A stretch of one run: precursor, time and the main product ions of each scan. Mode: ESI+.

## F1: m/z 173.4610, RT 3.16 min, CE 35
peak_list <- data.frame(MZ = c(162.8146, 128.0698, 89.9131),
  relInt = c(82, 100, 81))

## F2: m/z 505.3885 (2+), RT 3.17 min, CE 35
peak_list <- data.frame(MZ = c(362.2209, 221.1375, 199.1244, 177.1118, 173.4615, 147.3798, 147.3600, 147.3501, 147.3407, 133.0852),
  relInt = c(53, 61, 33, 40, 45, 26, 37, 34, 26, 100))

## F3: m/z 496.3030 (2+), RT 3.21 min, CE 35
peak_list <- data.frame(MZ = c(909.0716, 670.9095, 331.8904, 283.1745, 182.0569, 177.1117, 173.4622, 169.0972, 133.0853, 103.0385),
  relInt = c(16, 15, 17, 53, 13, 18, 100, 13, 39, 32))

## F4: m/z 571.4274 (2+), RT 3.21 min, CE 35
peak_list <- data.frame(MZ = c(541.4047, 501.7043, 428.7600, 221.1376, 199.1245, 177.1112, 173.4650, 147.3662, 147.3564, 133.0853),
  relInt = c(25, 20, 18, 34, 21, 42, 22, 26, 31, 100))

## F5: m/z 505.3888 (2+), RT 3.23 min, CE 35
peak_list <- data.frame(MZ = c(816.6362, 547.3300, 362.2212, 221.1375, 177.1112, 173.4588, 147.3755, 147.3649, 147.3562, 133.0853),
  relInt = c(25, 20, 48, 34, 50, 29, 22, 21, 27, 100))

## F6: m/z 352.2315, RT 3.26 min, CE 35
peak_list <- data.frame(MZ = c(352.2314, 328.0125, 296.1354, 292.1987, 286.2232, 283.1307, 249.1927, 156.9203, 140.0693, 108.9220),
  relInt = c(100, 6, 6, 68, 6, 5, 19, 6, 6, 5))

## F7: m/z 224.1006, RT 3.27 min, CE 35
peak_list <- data.frame(MZ = c(224.0998, 221.9083, 192.0464, 65.0214, 63.9644),
  relInt = c(100, 30, 35, 33, 31))

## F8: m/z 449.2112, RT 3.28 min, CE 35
peak_list <- data.frame(MZ = c(236.0996),
  relInt = c(100))

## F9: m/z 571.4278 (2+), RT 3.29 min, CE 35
peak_list <- data.frame(MZ = c(993.7498, 973.3823, 905.6887, 840.5221, 711.3552, 578.1100, 221.1373, 177.1110, 173.4612, 133.0854),
  relInt = c(13, 13, 14, 12, 14, 12, 13, 25, 100, 79))

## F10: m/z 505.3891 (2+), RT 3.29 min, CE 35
peak_list <- data.frame(MZ = c(635.3837, 591.3552, 362.2216, 221.1377, 177.1115, 173.4617, 147.3808, 147.3616, 147.3523, 133.0853),
  relInt = c(19, 24, 45, 30, 84, 32, 23, 24, 25, 100))

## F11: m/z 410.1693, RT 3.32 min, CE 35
peak_list <- data.frame(MZ = c(410.1640, 304.7310, 294.6824, 254.0022, 245.0904, 203.0808, 157.0967, 138.0929, 120.0799, 70.0648),
  relInt = c(100, 30, 33, 30, 49, 33, 27, 26, 41, 72))

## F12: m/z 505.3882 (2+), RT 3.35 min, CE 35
peak_list <- data.frame(MZ = c(717.9655, 635.3832, 591.3594, 547.3311, 362.7221, 362.2209, 221.1374, 177.1112, 173.4608, 133.0852),
  relInt = c(12, 19, 21, 23, 20, 15, 32, 48, 100, 90))

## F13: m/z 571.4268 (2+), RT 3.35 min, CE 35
peak_list <- data.frame(MZ = c(861.6605, 437.2762, 428.7625, 421.1909, 298.0889, 265.1628, 178.1148, 177.1113, 173.4646, 133.0852),
  relInt = c(22, 23, 47, 19, 20, 20, 22, 56, 63, 100))

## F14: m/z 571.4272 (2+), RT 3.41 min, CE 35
peak_list <- data.frame(MZ = c(889.8209, 869.9937, 630.6636, 587.5293, 564.2476, 221.1377, 177.1112, 173.4639, 173.4546, 133.0853),
  relInt = c(14, 14, 14, 13, 13, 25, 35, 62, 15, 100))

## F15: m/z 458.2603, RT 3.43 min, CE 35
peak_list <- data.frame(MZ = c(444.8560, 440.2535, 335.8324, 312.1906, 262.0973, 248.1895, 128.8321, 86.0959, 86.0636),
  relInt = c(9, 10, 10, 14, 9, 9, 9, 100, 10))

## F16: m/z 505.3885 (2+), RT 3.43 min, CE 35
peak_list <- data.frame(MZ = c(547.3298, 502.8182, 446.8168, 362.2212, 321.9151, 243.1511, 221.1373, 177.1111, 173.4641, 133.0852),
  relInt = c(17, 14, 15, 38, 13, 20, 25, 44, 40, 100))

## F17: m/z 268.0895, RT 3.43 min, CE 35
peak_list <- data.frame(MZ = c(268.0894, 116.0703, 108.9825, 73.0281, 62.9206),
  relInt = c(100, 22, 24, 25, 21))

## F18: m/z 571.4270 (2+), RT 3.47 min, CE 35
peak_list <- data.frame(MZ = c(741.4713, 664.4141, 563.4186, 296.1591, 238.6528, 221.1368, 177.1111, 173.4617, 173.4523, 133.0851),
  relInt = c(16, 12, 13, 19, 11, 14, 26, 100, 16, 74))

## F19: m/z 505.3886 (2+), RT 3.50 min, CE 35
peak_list <- data.frame(MZ = c(591.3566, 547.3350, 385.3678, 362.2209, 305.8188, 221.1375, 199.1239, 177.1112, 173.4593, 133.0853),
  relInt = c(32, 24, 19, 33, 18, 42, 22, 45, 36, 100))

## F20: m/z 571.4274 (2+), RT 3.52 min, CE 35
peak_list <- data.frame(MZ = c(964.2311, 480.2808, 409.2426, 296.1585, 177.1113, 173.4654, 173.4579, 147.3655, 147.3558, 133.0853),
  relInt = c(23, 24, 36, 46, 37, 24, 26, 30, 28, 100))

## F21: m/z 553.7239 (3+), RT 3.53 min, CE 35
peak_list <- data.frame(MZ = c(1649.9274, 564.7637, 371.1010, 355.0693, 285.0071, 223.0630, 147.3715, 147.3627, 147.3538, 147.3456),
  relInt = c(64, 50, 48, 100, 64, 61, 54, 63, 84, 76))

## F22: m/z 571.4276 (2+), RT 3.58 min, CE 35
peak_list <- data.frame(MZ = c(740.4566, 563.4165, 530.2090, 322.0758, 221.1373, 177.1113, 173.4644, 173.4552, 133.0852, 117.0904),
  relInt = c(19, 25, 21, 17, 24, 34, 100, 35, 90, 18))

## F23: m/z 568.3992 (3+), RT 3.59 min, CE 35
peak_list <- data.frame(MZ = c(1409.6365, 797.2347, 551.4500, 487.4794, 449.3522, 394.3428, 343.4600, 221.1388, 177.1114, 173.4586),
  relInt = c(35, 33, 87, 33, 38, 34, 33, 38, 62, 100))

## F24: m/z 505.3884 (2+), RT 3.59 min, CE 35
peak_list <- data.frame(MZ = c(503.3049, 472.5664, 365.2189, 362.2215, 221.6407, 221.1365, 177.1114, 173.4650, 173.4564, 133.0853),
  relInt = c(16, 19, 18, 32, 16, 24, 28, 77, 54, 100))

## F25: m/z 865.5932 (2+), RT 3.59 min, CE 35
peak_list <- data.frame(MZ = c(1125.0610, 1093.8925, 883.0589, 767.9508, 691.9315, 379.7242, 371.4255, 273.7222, 173.4617, 150.5878),
  relInt = c(10, 12, 10, 10, 11, 9, 9, 10, 100, 9))

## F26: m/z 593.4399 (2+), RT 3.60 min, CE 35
peak_list <- data.frame(MZ = c(1023.7465, 453.5895, 451.2773, 440.1456, 268.8090, 177.1114, 173.4644, 173.4552, 134.0886, 133.0851),
  relInt = c(18, 20, 21, 17, 17, 37, 100, 44, 17, 44))

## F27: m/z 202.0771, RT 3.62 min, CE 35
peak_list <- data.frame(MZ = c(202.0768, 173.4600, 137.6506, 86.2993, 76.2897, 74.7070, 66.9258, 66.1971, 64.6619, 62.2379),
  relInt = c(100, 16, 3, 3, 3, 4, 3, 3, 3, 3))

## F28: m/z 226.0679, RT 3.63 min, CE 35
peak_list <- data.frame(MZ = c(226.0676, 218.8700, 83.0355, 59.9106, 58.0183),
  relInt = c(100, 11, 9, 9, 10))

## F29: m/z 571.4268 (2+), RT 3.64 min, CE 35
peak_list <- data.frame(MZ = c(529.5349, 456.1320, 397.2408, 379.6684, 245.1793, 198.4798, 177.1113, 173.4588, 134.0887, 133.0852),
  relInt = c(24, 25, 25, 22, 21, 21, 61, 100, 27, 93))

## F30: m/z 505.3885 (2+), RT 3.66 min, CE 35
peak_list <- data.frame(MZ = c(786.0117, 671.5223, 635.3801, 362.2207, 221.1376, 177.1112, 173.4654, 173.4568, 136.0751, 133.0852),
  relInt = c(19, 18, 18, 33, 32, 28, 28, 21, 31, 100))

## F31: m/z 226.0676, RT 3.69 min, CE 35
peak_list <- data.frame(MZ = c(226.0678, 163.1569, 124.0749, 105.0329, 98.0594, 72.0805, 70.0647),
  relInt = c(100, 18, 30, 19, 24, 29, 56))

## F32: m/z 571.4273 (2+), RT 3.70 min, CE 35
peak_list <- data.frame(MZ = c(905.6993, 428.7606, 199.1249, 177.1113, 173.4613, 147.3686, 147.3589, 147.3477, 147.3392, 133.0852),
  relInt = c(18, 18, 19, 49, 37, 16, 17, 19, 20, 100))

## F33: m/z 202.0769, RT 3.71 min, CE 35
peak_list <- data.frame(MZ = c(202.0768, 138.0906, 118.9818, 57.9399),
  relInt = c(100, 7, 3, 4))

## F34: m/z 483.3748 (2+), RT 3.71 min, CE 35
peak_list <- data.frame(MZ = c(498.1372, 356.2397, 354.1649, 340.2083, 283.1733, 249.2087, 224.6239, 177.1110, 173.4611, 133.0852),
  relInt = c(22, 21, 23, 30, 30, 20, 23, 38, 100, 60))

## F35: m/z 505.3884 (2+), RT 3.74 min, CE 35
peak_list <- data.frame(MZ = c(634.0363, 591.3574, 426.7847, 362.2212, 221.1374, 177.1111, 173.4659, 173.4574, 133.0852, 102.0668),
  relInt = c(13, 16, 14, 21, 19, 45, 21, 32, 100, 15))

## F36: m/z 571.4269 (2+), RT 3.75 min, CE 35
peak_list <- data.frame(MZ = c(591.7261, 563.4147, 428.7624, 266.2669, 221.1375, 203.0573, 199.1239, 177.1112, 173.4588, 133.0853),
  relInt = c(19, 28, 24, 19, 28, 18, 21, 22, 72, 100))

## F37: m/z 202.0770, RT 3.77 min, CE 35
peak_list <- data.frame(MZ = c(202.0769, 173.0511, 86.0596),
  relInt = c(100, 3, 3))

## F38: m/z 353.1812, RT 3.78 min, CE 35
peak_list <- data.frame(MZ = c(297.1738, 282.1443, 270.8867, 250.7343, 225.1224, 211.1457, 197.1274, 154.0968, 126.0543, 98.0595),
  relInt = c(39, 75, 41, 46, 81, 39, 100, 39, 54, 92))

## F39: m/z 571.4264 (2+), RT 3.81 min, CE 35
peak_list <- data.frame(MZ = c(599.3951, 445.1014, 387.8828, 369.0844, 306.0486, 221.1376, 177.1110, 173.4614, 134.0884, 133.0852),
  relInt = c(11, 13, 11, 11, 11, 24, 36, 100, 13, 85))

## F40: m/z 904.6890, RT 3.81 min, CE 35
peak_list <- data.frame(MZ = c(888.6620, 672.9491, 454.3377, 447.4470, 442.1806, 281.9944, 275.2855, 248.1332, 151.8722, 97.0045),
  relInt = c(98, 100, 88, 81, 84, 85, 81, 83, 69, 52))

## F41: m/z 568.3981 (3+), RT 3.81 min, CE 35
peak_list <- data.frame(MZ = c(1573.9362, 1192.0005, 551.4497, 485.6483, 269.4832, 177.1115, 173.4601, 147.3680, 147.3599, 147.3508),
  relInt = c(25, 23, 100, 23, 24, 39, 48, 25, 56, 27))

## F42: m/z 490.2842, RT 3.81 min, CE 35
peak_list <- data.frame(MZ = c(373.2635, 308.6982, 173.4625, 99.6929, 89.0592, 80.1244),
  relInt = c(14, 9, 100, 9, 13, 10))

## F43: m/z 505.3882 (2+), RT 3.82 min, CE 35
peak_list <- data.frame(MZ = c(851.8367, 362.2216, 316.6079, 251.0994, 221.1369, 177.1113, 173.4650, 173.4555, 136.0750, 133.0851),
  relInt = c(13, 33, 13, 16, 16, 66, 67, 41, 33, 100))

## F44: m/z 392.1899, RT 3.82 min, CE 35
peak_list <- data.frame(MZ = c(392.1898, 345.9159, 259.7130, 202.2055, 94.8724, 89.0593),
  relInt = c(100, 7, 7, 8, 7, 9))

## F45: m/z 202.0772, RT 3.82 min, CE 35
peak_list <- data.frame(MZ = c(202.0769, 188.1186, 167.0323, 160.0596, 96.0438, 86.0597),
  relInt = c(100, 4, 3, 10, 7, 4))

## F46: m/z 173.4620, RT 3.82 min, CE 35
peak_list <- data.frame(MZ = c(159.1636, 123.9548, 115.0746, 107.0471, 97.0886, 78.0848, 55.0540),
  relInt = c(57, 79, 83, 65, 59, 67, 100))

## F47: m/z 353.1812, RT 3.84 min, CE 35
peak_list <- data.frame(MZ = c(353.1787, 241.0027, 197.1277, 134.8974, 92.8856, 70.0647, 64.9980),
  relInt = c(34, 27, 33, 26, 26, 100, 31))

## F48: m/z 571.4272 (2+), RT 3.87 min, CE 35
peak_list <- data.frame(MZ = c(949.7169, 785.8111, 428.2598, 320.1814, 221.1371, 177.1113, 173.4639, 173.4548, 134.0884, 133.0853),
  relInt = c(18, 15, 15, 14, 20, 43, 87, 18, 19, 100))

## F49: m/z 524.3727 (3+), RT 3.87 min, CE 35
peak_list <- data.frame(MZ = c(1451.9290, 1134.0894, 507.4232, 475.8544, 407.0631, 173.4620, 147.3755, 147.3660, 147.3584, 133.0853),
  relInt = c(33, 34, 84, 35, 34, 70, 34, 34, 65, 100))

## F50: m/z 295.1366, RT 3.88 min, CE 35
peak_list <- data.frame(MZ = c(295.1386, 239.0803, 100.0720, 75.0324),
  relInt = c(100, 59, 49, 47))

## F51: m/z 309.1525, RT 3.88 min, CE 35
peak_list <- data.frame(MZ = c(309.1522, 223.2809, 145.1105, 70.0882, 59.0488),
  relInt = c(100, 8, 8, 9, 23))

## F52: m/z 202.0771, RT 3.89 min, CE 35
peak_list <- data.frame(MZ = c(202.0769, 167.1975, 75.9420, 75.9189),
  relInt = c(100, 3, 3, 3))

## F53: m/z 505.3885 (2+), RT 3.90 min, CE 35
peak_list <- data.frame(MZ = c(457.2083, 362.2214, 282.1435, 223.1069, 221.1376, 195.1119, 177.1113, 173.4608, 136.0750, 133.0852),
  relInt = c(27, 27, 21, 35, 21, 61, 34, 37, 100, 70))

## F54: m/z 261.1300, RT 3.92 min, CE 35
peak_list <- data.frame(MZ = c(261.1295, 237.1956, 176.2285, 130.0861, 73.9353),
  relInt = c(100, 31, 27, 31, 27))

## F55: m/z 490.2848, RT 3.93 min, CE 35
peak_list <- data.frame(MZ = c(383.1198, 178.8678, 133.0858, 123.8417, 115.1134, 92.0440, 79.0460, 73.0281),
  relInt = c(73, 81, 100, 71, 75, 82, 76, 78))

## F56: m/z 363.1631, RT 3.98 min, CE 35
peak_list <- data.frame(MZ = c(363.1633, 264.0943, 194.2048, 139.1800, 114.0136, 103.0009, 89.9218, 81.0466, 64.0846),
  relInt = c(100, 19, 16, 15, 14, 16, 14, 15, 14))

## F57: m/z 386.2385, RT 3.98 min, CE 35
peak_list <- data.frame(MZ = c(383.0089, 325.3289, 280.0411, 120.8508, 90.9121, 81.9569),
  relInt = c(72, 100, 64, 65, 59, 66))

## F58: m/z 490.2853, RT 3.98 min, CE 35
peak_list <- data.frame(MZ = c(457.0803, 183.9760, 133.0851, 97.0406),
  relInt = c(100, 90, 100, 86))

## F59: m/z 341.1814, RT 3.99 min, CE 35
peak_list <- data.frame(MZ = c(323.1708, 320.6952, 252.0966, 224.1016, 129.1016, 93.1033, 72.0806, 70.0647),
  relInt = c(71, 41, 45, 61, 100, 45, 87, 58))

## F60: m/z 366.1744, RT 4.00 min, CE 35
peak_list <- data.frame(MZ = c(366.1741, 348.1624, 327.8017, 278.0762, 250.1147, 152.0953, 81.8695, 64.0573),
  relInt = c(100, 4, 3, 2, 3, 3, 3, 2))

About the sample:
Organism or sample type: Homo sapiens
Mass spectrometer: Obitrap ID-X Tribrid
Decomposition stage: Skeletonised
Material: tibial bone
Method: HILIC, positive ESI, metabolomics
Clinical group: deceased body donor
Time: 790 days post-mortem
Dataset: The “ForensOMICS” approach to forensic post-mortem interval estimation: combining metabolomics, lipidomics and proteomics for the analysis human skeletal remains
